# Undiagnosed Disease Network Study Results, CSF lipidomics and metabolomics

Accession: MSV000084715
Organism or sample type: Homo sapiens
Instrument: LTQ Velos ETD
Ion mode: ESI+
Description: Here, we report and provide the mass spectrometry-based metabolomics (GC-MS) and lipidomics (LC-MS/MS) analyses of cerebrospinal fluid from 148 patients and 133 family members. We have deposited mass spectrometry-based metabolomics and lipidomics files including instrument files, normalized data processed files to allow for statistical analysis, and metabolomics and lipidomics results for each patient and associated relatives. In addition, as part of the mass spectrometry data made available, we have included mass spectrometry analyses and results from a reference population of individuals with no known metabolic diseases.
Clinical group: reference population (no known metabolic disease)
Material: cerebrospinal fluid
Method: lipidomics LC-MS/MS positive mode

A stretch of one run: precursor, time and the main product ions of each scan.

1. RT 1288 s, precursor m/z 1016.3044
357.1691 [11] 429.0652 [12] 430.0675 [10] 431.0764 [19] 432.1609 [11] 504.0686 [11]
505.0624 [21] 507.1643 [10] 967.0142 [100] 981.2441 [16]

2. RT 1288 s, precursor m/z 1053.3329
621.5485 [10] 757.0594 [15] 803.0424 [9] 831.2581 [11] 947.4210 [19] 965.1204 [100]
968.6107 [17] 1017.6442 [11] 1035.4698 [30] 1036.5049 [20]

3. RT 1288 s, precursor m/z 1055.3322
280.8243 [26] 355.0773 [22] 461.9545 [93] 535.9836 [20] 802.7028 [23] 816.8439 [100]
893.2086 [94] 967.0104 [51] 1007.8734 [77] 1038.2129 [58]

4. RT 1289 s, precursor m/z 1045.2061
420.3011 [27] 814.3274 [21] 886.6760 [21] 939.2196 [100] 958.1791 [19] 983.0403 [15]
988.6885 [81] 994.7888 [16] 1002.1749 [17] 1010.5544 [18]

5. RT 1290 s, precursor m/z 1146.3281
341.3719 [11] 355.2147 [21] 356.1707 [20] 371.1070 [12] 429.1313 [36] 430.0529 [23]
503.5640 [25] 504.2377 [16] 1111.7693 [60] 1112.4119 [100]

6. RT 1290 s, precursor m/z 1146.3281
267.1264 [8] 341.1876 [14] 355.1486 [31] 371.1425 [16] 429.0472 [31] 445.0210 [15]
503.3085 [11] 577.2546 [14] 1110.2627 [26] 1111.4037 [100]

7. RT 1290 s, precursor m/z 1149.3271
355.1742 [36] 356.1636 [19] 357.2020 [22] 429.1982 [17] 431.1051 [18] 506.6092 [11]
876.2800 [13] 1098.2512 [16] 1114.2777 [100] 1115.8921 [12]

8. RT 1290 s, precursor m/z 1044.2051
882.6688 [49] 894.4999 [31] 937.3278 [53] 958.9070 [32] 984.1830 [39] 986.7205 [66]
1008.6460 [100] 1011.1491 [28] 1026.7961 [32] 1031.4996 [50]

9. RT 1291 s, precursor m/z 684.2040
149.0455 [25] 221.0853 [44] 225.0439 [23] 281.0525 [19] 285.0110 [16] 341.0192 [100]
355.0715 [64] 359.0301 [60] 400.9862 [16] 429.0905 [36]

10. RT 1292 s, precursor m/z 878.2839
237.0865 [17] 607.1116 [4] 828.5914 [17] 829.2504 [100]

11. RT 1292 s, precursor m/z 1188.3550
430.2063 [66] 768.5422 [75] 904.6463 [67] 1027.0509 [44] 1098.9501 [41] 1104.2184 [93]
1116.6763 [36] 1126.5604 [41] 1144.1820 [100] 1171.0410 [78]

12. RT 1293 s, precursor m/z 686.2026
149.0454 [47] 221.0851 [69] 341.0188 [93] 342.0195 [53] 343.0166 [100] 355.0710 [57]
357.0690 [59] 359.0298 [59] 361.0272 [61] 431.0883 [44]

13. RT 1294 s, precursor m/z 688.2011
149.0452 [35] 221.0849 [39] 223.0812 [31] 341.0187 [32] 342.0190 [40] 343.0165 [100]
344.0166 [43] 345.0142 [33] 357.0685 [54] 361.0271 [59]

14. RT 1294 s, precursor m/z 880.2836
237.0801 [100] 238.0804 [25] 239.0765 [23] 311.0991 [6]

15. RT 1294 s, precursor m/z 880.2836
237.0568 [11] 830.4995 [14] 831.2029 [100]

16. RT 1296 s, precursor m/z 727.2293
355.0081 [51] 367.3415 [36] 371.1031 [35] 381.2391 [100] 474.3928 [39] 593.6572 [99]
669.3558 [62] 683.5588 [59] 710.3791 [76] 711.2061 [36]

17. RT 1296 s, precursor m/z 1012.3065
149.0456 [21] 225.0433 [17] 237.0799 [77] 266.9995 [25] 281.0519 [49] 285.0112 [44]
299.0630 [31] 341.0189 [72] 355.0711 [100] 359.0298 [41]

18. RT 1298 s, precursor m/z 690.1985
223.0812 [43] 343.0165 [78] 344.0168 [70] 345.0139 [100] 357.0685 [44] 358.0690 [42]
359.0662 [56] 361.0282 [51] 362.0272 [40] 363.0240 [57]

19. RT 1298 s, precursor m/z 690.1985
343.0948 [9] 345.0975 [12] 357.0875 [14] 358.1083 [11] 359.0952 [15] 431.1556 [44]
432.1611 [43] 433.1159 [100] 434.1266 [51] 435.1006 [50]

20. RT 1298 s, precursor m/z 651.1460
221.0914 [100] 281.0805 [35] 295.1810 [25] 355.0583 [74] 367.3274 [29] 429.1042 [33]
489.0860 [76] 563.3455 [31] 608.7014 [27] 614.8588 [27]

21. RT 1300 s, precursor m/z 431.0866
341.0297 [15] 342.0709 [16] 343.0172 [100] 361.1057 [10]

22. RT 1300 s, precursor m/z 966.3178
149.0453 [22] 225.0441 [12] 266.9994 [22] 281.0523 [38] 285.0104 [35] 299.0629 [19]
341.0191 [57] 355.0708 [100] 359.0309 [32] 429.0903 [12]

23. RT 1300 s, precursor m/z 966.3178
281.0310 [7] 340.9772 [9] 355.0342 [45] 371.0991 [9] 429.0287 [83] 445.0896 [14]
503.1498 [12] 519.1148 [7] 887.5746 [8] 889.0855 [100]

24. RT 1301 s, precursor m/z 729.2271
95.0858 [7] 292.3002 [9] 302.8170 [6] 339.2901 [100] 340.2943 [45] 351.2158 [6]
390.2799 [19] 391.2879 [6] 706.0079 [6] 710.4751 [6]

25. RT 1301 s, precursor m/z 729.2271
339.2782 [20] 340.3519 [7] 390.2709 [100] 391.2762 [36] 392.2838 [5] 710.5296 [11]
711.5619 [14] 712.5552 [4]

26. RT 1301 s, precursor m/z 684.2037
149.0452 [25] 221.0849 [41] 225.0435 [24] 281.0520 [17] 285.0105 [15] 341.0187 [100]
355.0707 [61] 359.0295 [59] 400.9856 [15] 429.0898 [36]

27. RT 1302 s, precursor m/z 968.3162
355.0245 [28] 356.1002 [16] 357.0271 [19] 429.0388 [43] 430.0687 [25] 431.0527 [40]
445.1090 [7] 447.1512 [8] 890.2648 [19] 891.1762 [100]

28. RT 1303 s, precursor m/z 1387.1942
1235.0868 [15] 1248.1090 [18] 1248.9879 [100] 1263.1007 [22] 1264.8591 [60] 1280.9047 [52]
1323.0325 [23] 1336.3375 [20] 1337.0287 [99] 1353.1224 [45]

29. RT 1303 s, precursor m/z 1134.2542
784.7471 [16] 785.6859 [18] 786.6425 [28] 800.6660 [18] 920.1257 [12] 1010.1295 [100]
1075.5552 [20] 1082.2577 [24] 1097.8921 [10] 1099.8694 [52]

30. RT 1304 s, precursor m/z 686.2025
149.0452 [40] 221.0849 [61] 341.0186 [78] 342.0193 [54] 343.0168 [100] 355.0713 [45]
357.0690 [51] 359.0291 [57] 361.0270 [54] 431.0883 [44]

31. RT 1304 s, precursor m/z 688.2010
149.0452 [35] 221.0851 [37] 223.0814 [34] 342.0187 [35] 343.0163 [100] 344.0166 [43]
345.0149 [43] 357.0683 [59] 361.0280 [60] 431.0882 [32]

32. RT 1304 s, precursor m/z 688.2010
343.0970 [14] 345.0480 [7] 356.1234 [8] 357.0878 [20] 358.0957 [12] 429.0869 [14]
430.1991 [28] 431.1284 [100] 432.1144 [56] 433.0879 [93]

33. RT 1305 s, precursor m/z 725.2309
579.6342 [10] 601.5524 [100] 681.6259 [12] 707.7365 [4] 716.9394 [4]

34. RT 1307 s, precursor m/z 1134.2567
726.7290 [14] 784.6968 [93] 785.6493 [80] 988.3431 [23] 992.9496 [44] 1009.1238 [100]
1049.6379 [18] 1081.3218 [35] 1098.5935 [18] 1099.2411 [61]

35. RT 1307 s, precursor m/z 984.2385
149.0448 [56] 266.9994 [45] 281.0522 [57] 285.0109 [64] 299.0619 [47] 341.0201 [51]
343.0179 [34] 355.0712 [100] 356.0710 [63] 357.0685 [55]

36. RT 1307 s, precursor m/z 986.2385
810.6608 [15] 877.4842 [14] 878.2636 [18] 879.1771 [100] 934.5449 [26] 935.1843 [69]
950.7106 [30] 951.3560 [47] 968.0382 [16] 969.0220 [74]

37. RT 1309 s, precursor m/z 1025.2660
785.7663 [58] 810.7245 [55] 939.1023 [85] 940.3372 [53] 941.4828 [62] 963.6346 [65]
989.9629 [80] 990.8691 [100] 1008.1476 [59] 1009.0145 [76]

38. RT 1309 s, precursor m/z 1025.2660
723.7871 [51] 771.6302 [61] 785.6941 [52] 810.6535 [100] 863.2531 [55] 937.0648 [92]
942.5971 [46] 964.5726 [66] 1008.9161 [56] 1011.6030 [73]

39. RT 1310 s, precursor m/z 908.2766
149.0453 [15] 223.0640 [10] 225.0437 [10] 267.0002 [26] 281.0521 [44] 285.0108 [37]
299.0622 [23] 341.0188 [48] 355.0711 [100] 359.0302 [29]

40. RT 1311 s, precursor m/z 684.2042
149.0454 [24] 221.0851 [43] 225.0437 [22] 281.0522 [18] 285.0107 [15] 341.0189 [100]
355.0709 [58] 359.0298 [62] 400.9857 [15] 429.0900 [36]

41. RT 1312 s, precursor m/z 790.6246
184.0647 [100] 185.0564 [23] 186.0437 [9]

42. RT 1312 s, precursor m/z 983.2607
225.0436 [21] 266.9995 [25] 281.0520 [49] 285.0109 [54] 299.0625 [33] 341.0184 [49]
342.0190 [29] 355.0706 [100] 356.0717 [61] 359.0304 [29]

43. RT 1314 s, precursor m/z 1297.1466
1175.0183 [15] 1249.0532 [26] 1261.8550 [4] 1263.1003 [100] 1265.1217 [17] 1281.2129 [5]

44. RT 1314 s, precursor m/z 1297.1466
1174.0698 [14] 1248.0042 [22] 1261.9817 [100] 1264.0201 [17] 1280.0424 [5]

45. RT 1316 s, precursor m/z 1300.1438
1177.0748 [13] 1251.1387 [20] 1265.0647 [100] 1266.9423 [19] 1283.1777 [5]

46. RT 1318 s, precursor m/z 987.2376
848.2170 [14] 860.2745 [4] 862.0103 [30] 864.1549 [15] 878.0721 [13] 879.2347 [37]
880.1201 [100]

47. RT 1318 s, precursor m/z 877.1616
150.8843 [15] 172.8810 [16] 184.0731 [63] 328.9493 [17] 465.9632 [16] 501.5466 [17]
534.9778 [31] 655.7028 [16] 788.8919 [100] 789.9078 [23]

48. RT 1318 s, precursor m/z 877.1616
757.1200 [23] 771.2537 [13] 788.8685 [15] 790.0492 [8] 816.7695 [8] 817.6487 [11]
845.1729 [100] 858.9722 [14] 859.6789 [20] 861.1498 [49]

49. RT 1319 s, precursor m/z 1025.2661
609.9285 [21] 802.9849 [43] 803.9517 [41] 811.9552 [39] 937.0492 [88] 938.0316 [44]
951.5992 [26] 989.7974 [100] 1007.9566 [23] 1009.0311 [69]

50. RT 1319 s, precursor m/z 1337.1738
834.6754 [9] 1053.6852 [9] 1101.2363 [8] 1162.1359 [16] 1167.0199 [12] 1175.3735 [14]
1176.1252 [15] 1194.9530 [16] 1250.0481 [100] 1320.1768 [13]

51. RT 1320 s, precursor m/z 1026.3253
149.0451 [28] 267.0001 [31] 281.0520 [40] 285.0108 [40] 299.0625 [37] 341.0187 [51]
342.0184 [26] 355.0707 [100] 356.0720 [34] 359.0303 [30]

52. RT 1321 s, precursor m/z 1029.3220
355.0233 [21] 429.0864 [24] 430.0754 [28] 431.0779 [29] 503.1281 [17] 504.0898 [26]
505.0515 [25] 506.1553 [20] 965.4706 [39] 966.2454 [100]

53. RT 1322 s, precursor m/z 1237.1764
1100.2393 [6] 1101.1052 [25] 1115.1738 [14] 1189.0518 [100] 1203.1221 [73] 1204.3838 [8]
1205.1604 [25] 1221.1312 [18]

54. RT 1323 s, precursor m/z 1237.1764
1026.1641 [4] 1100.0846 [32] 1114.0863 [18] 1188.0547 [100] 1201.5201 [17] 1202.1996 [57]
1203.4391 [6] 1204.1388 [27] 1219.5977 [4] 1220.2584 [18]

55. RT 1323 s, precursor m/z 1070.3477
535.4415 [15] 595.1531 [20] 746.3430 [17] 785.4322 [64] 920.6404 [34] 953.5199 [31]
982.9006 [57] 985.7624 [46] 994.8171 [100] 1034.8789 [84]

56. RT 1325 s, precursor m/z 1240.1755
1029.0255 [5] 1102.1371 [7] 1103.0560 [34] 1117.0929 [18] 1190.2927 [12] 1191.0857 [100]
1205.0083 [79] 1206.8754 [36] 1223.1255 [26]

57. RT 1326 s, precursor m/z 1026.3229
149.0454 [22] 225.0438 [20] 266.9999 [28] 281.0520 [53] 285.0106 [48] 299.0625 [30]
341.0186 [68] 355.0710 [100] 359.0293 [44] 429.0899 [13]

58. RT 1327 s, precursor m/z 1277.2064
644.5067 [46] 833.7787 [82] 836.8168 [60] 891.3336 [51] 907.7533 [55] 932.2029 [71]
1190.3490 [91] 1218.6583 [84] 1239.7805 [100] 1250.5488 [51]

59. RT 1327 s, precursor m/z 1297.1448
1175.0189 [20] 1248.9817 [31] 1263.0436 [100] 1264.3461 [4] 1265.0413 [32] 1280.9377 [17]

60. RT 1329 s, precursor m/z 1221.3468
281.0123 [9] 282.0918 [7] 355.1256 [19] 356.1269 [9] 429.0444 [29] 429.9720 [22]
503.1198 [13] 504.0897 [7] 1185.1799 [24] 1186.1582 [100]
